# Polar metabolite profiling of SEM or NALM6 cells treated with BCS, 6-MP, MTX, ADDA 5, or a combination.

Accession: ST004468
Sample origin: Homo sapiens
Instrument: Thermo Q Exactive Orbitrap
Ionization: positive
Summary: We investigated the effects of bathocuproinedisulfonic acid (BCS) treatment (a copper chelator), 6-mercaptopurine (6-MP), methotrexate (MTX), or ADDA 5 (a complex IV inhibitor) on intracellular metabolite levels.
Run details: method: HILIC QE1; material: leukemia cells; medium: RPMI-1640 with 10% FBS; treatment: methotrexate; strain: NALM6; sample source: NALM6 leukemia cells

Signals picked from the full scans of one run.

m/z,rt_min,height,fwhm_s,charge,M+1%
272.087,7.11,6.2e5,21,-,-
223.092,7.11,1.4e5,26,-,-
206.056,7.11,1.2e5,13,-,-
290.240,7.11,1.1e5,23,-,-
124.070,7.14,1.3e5,6,-,-
350.108,7.14,9.7e4,23,-,-
202.034,7.16,4.9e5,32,-,-
319.124,7.16,2.8e5,18,-,-
261.071,7.16,2.0e5,45,-,-
294.069,7.16,1.4e5,19,-,-
522.250,7.16,1.0e5,29,-,-
340.113,7.16,9.8e4,13,-,-
231.061,7.16,9.1e4,24,-,-
352.320,7.19,1.2e5,37,-,-
290.098,7.19,9.7e4,24,-,-
198.149,7.19,7.6e4,11,-,-
76.039,7.25,3.5e5,6,-,-
410.082,7.25,2.5e5,27,-,-
381.053,7.25,2.4e5,19,-,-
349.076,7.25,2.2e5,18,-,-
391.134,7.25,1.7e5,35,-,-
232.100,7.25,1.5e5,23,-,-
243.061,7.25,1.4e5,21,-,-
381.038,7.25,1.4e5,23,-,-
277.102,7.27,4.5e5,68,-,-
214.032,7.27,2.9e5,18,-,-
265.102,7.27,2.9e5,51,-,-
345.103,7.27,1.4e5,16,-,-
401.213,7.27,1.2e5,19,-,-
320.080,7.27,9.0e4,16,-,-
150.076,7.30,4.6e5,42,-,-
199.144,7.33,9.0e4,19,-,-
319.076,7.35,7.4e5,24,-,-
208.081,7.35,5.6e5,35,-,-
273.071,7.35,3.7e5,24,-,-
314.097,7.35,1.9e5,29,-,-
228.061,7.35,1.8e5,26,-,-
332.060,7.35,1.8e5,13,-,-
308.097,7.35,1.6e5,48,-,-
337.030,7.35,1.5e5,18,-,-
338.156,7.35,1.3e5,108,-,-
375.198,7.35,1.3e5,15,-,-
352.087,7.35,1.3e5,39,-,-
128.070,7.35,1.2e5,21,-,-
404.129,7.35,1.2e5,55,-,-
332.145,7.35,1.2e5,8,-,-
298.053,7.35,1.2e5,18,-,-
176.091,7.35,1.2e5,8,-,-
333.128,7.35,1.0e5,10,-,-
304.102,7.35,9.6e4,10,-,-
194.066,7.38,8.9e5,29,-,-
263.087,7.38,4.3e5,23,-,-
147.076,7.38,3.9e5,16,-,-
232.042,7.38,3.0e5,23,-,-
316.064,7.38,2.8e5,23,-,-
73.076,7.38,1.7e5,31,-,-
385.135,7.38,1.4e5,10,-,-
195.061,7.38,1.4e5,24,-,-
334.075,7.38,1.3e5,16,-,-
303.118,7.38,1.1e5,19,-,-
428.075,7.38,1.1e5,11,-,-
419.113,7.38,1.0e5,26,-,-
344.097,7.38,9.3e4,27,-,-
338.098,7.41,5.5e5,21,-,-
392.118,7.41,5.3e5,23,-,-
188.055,7.41,3.8e5,32,-,-
366.132,7.41,3.4e5,11,-,-
274.092,7.41,2.8e5,19,-,-
349.123,7.41,2.5e5,19,-,-
326.071,7.41,1.5e5,11,-,-
338.071,7.41,1.4e5,21,-,-
403.098,7.41,1.4e5,18,-,-
352.123,7.41,1.3e5,111,-,-
360.091,7.41,1.3e5,16,-,-
228.050,7.41,1.1e5,10,-,-
316.102,7.41,9.6e4,13,-,-
206.102,7.43,7.3e5,24,-,-
456.070,7.43,2.4e5,19,-,-
332.095,7.43,1.9e5,13,-,-
239.138,7.43,1.3e5,45,-,-
286.055,7.43,1.3e5,31,-,-
260.087,7.43,1.3e5,15,-,-
97.039,7.43,1.1e5,26,-,-
363.103,7.43,1.1e5,16,-,-
84.055,7.43,1.0e5,23,-,-
293.097,7.46,8.6e5,40,-,-
123.079,7.46,6.4e5,6,-,-
140.082,7.46,5.8e5,114,-,-
147.028,7.46,5.1e5,23,-,-
310.111,7.46,2.6e5,29,-,-
340.077,7.46,2.0e5,11,-,-
99.068,7.46,1.9e5,27,-,-
204.050,7.46,1.7e5,34,-,-
412.117,7.49,8.0e5,11,-,-
190.034,7.49,4.0e5,19,-,-
411.120,7.49,2.4e5,6,-,-
209.076,7.49,2.4e5,18,-,-
102.091,7.49,1.3e5,53,-,-
186.039,7.49,1.2e5,34,-,-
347.058,7.49,9.2e4,13,-,-
174.039,7.51,6.8e5,21,-,-
253.118,7.51,1.7e5,72,-,-
124.050,7.54,5.9e5,16,-,-
124.078,7.54,3.6e5,24,-,-
280.102,7.54,2.5e5,71,-,-
163.097,7.54,1.8e5,37,-,-
181.037,7.54,1.8e5,13,-,-
136.021,7.54,1.7e5,98,-,-
378.102,7.54,1.6e5,61,-,-
261.060,7.54,1.6e5,16,-,-
350.107,7.54,1.4e5,19,-,-
210.060,7.54,1.4e5,11,-,-
300.070,7.54,1.3e5,56,-,-
135.101,7.54,1.1e5,92,-,-
118.065,7.54,1.1e5,18,-,-
537.190,7.54,1.1e5,16,-,-
340.046,7.57,8.7e5,13,-,-
114.055,7.57,8.2e5,18,-,-
296.097,7.57,8.1e5,13,-,-
74.060,7.57,7.8e5,21,-,-
319.063,7.57,7.7e5,13,-,-
446.053,7.57,6.9e5,11,-,-
305.097,7.57,6.8e5,16,-,-
197.055,7.57,6.3e5,11,-,-
719.057,7.57,5.7e5,10,-,-
444.056,7.57,5.6e5,10,-,-
124.999,7.57,5.6e5,11,-,-
336.052,7.57,5.3e5,13,-,-
179.040,7.57,5.1e5,15,-,-
177.043,7.57,5.0e5,13,-,-
258.091,7.57,4.8e5,15,-,-
111.091,7.57,4.8e5,45,-,-
499.056,7.57,4.4e5,10,-,-
448.049,7.57,4.3e5,10,-,-
497.059,7.57,4.2e5,8,-,-
107.065,7.57,4.1e5,16,-,-
408.113,7.57,3.7e5,18,-,-
149.034,7.57,3.6e5,10,-,-
143.045,7.57,3.5e5,19,-,-
132.070,7.57,3.4e5,13,-,-
501.053,7.57,3.4e5,8,-,-
285.046,7.57,3.3e5,16,-,-
170.044,7.57,2.9e5,13,-,-
287.043,7.57,2.7e5,11,-,-
199.060,7.57,2.7e5,13,-,-
78.067,7.57,2.7e5,16,-,-
707.074,7.57,2.5e5,15,-,-
499.215,7.57,2.4e5,10,-,-
393.050,7.57,2.3e5,15,-,-
391.052,7.57,2.3e5,11,-,-
283.049,7.57,2.3e5,10,-,-
442.058,7.57,2.2e5,15,-,-
402.114,7.57,2.2e5,13,-,-
258.136,7.57,1.9e5,15,-,-
721.053,7.57,1.9e5,8,-,-
275.075,7.57,1.9e5,34,-,-
213.098,7.57,1.9e5,48,-,-
143.056,7.57,1.7e5,18,-,-
205.081,7.57,1.5e5,35,-,-
132.036,7.57,1.5e5,11,-,-
240.107,7.57,1.5e5,8,-,-
258.079,7.57,1.4e5,31,-,-
141.029,7.57,1.4e5,13,-,-
331.113,7.57,1.3e5,23,-,-
202.180,7.57,1.3e5,52,-,-
160.024,7.57,1.1e5,13,-,-
188.091,7.57,1.1e5,32,-,-
91.723,7.57,1.0e5,21,-,-
294.108,7.57,9.2e4,8,-,-
72.068,7.60,7.3e5,39,-,-
259.107,7.60,5.9e5,16,-,-
342.043,7.60,3.6e5,15,-,-
159.076,7.60,3.3e5,21,-,-
314.107,7.60,2.9e5,18,-,-
115.050,7.60,2.8e5,19,-,-
203.056,7.60,2.7e5,16,-,-
405.113,7.60,2.6e5,26,-,-
255.059,7.60,2.4e5,18,-,-
450.047,7.60,2.0e5,10,-,-
135.095,7.60,1.9e5,11,-,-
413.021,7.60,1.6e5,98,-,-
395.047,7.60,1.4e5,8,-,-
335.036,7.60,1.3e5,10,-,-
147.055,7.60,1.3e5,48,-,-
335.108,7.60,1.2e5,15,-,-
365.118,7.60,1.2e5,18,-,-
233.085,7.60,9.8e4,10,-,-
258.128,7.62,4.7e5,18,-,-
124.124,7.62,4.6e5,11,-,-
204.063,7.62,1.8e5,15,-,-
178.122,7.62,1.7e5,24,-,-
251.123,7.62,1.6e5,18,-,-
132.117,7.62,1.6e5,15,-,-
98.984,7.62,1.5e5,13,-,-
111.019,7.62,1.4e5,10,-,-
548.227,7.62,1.4e5,26,-,-
376.134,7.62,1.4e5,29,-,-
290.240,7.62,1.4e5,23,-,-
124.094,7.65,4.7e5,34,-,-
100.112,7.65,3.1e5,113,-,-
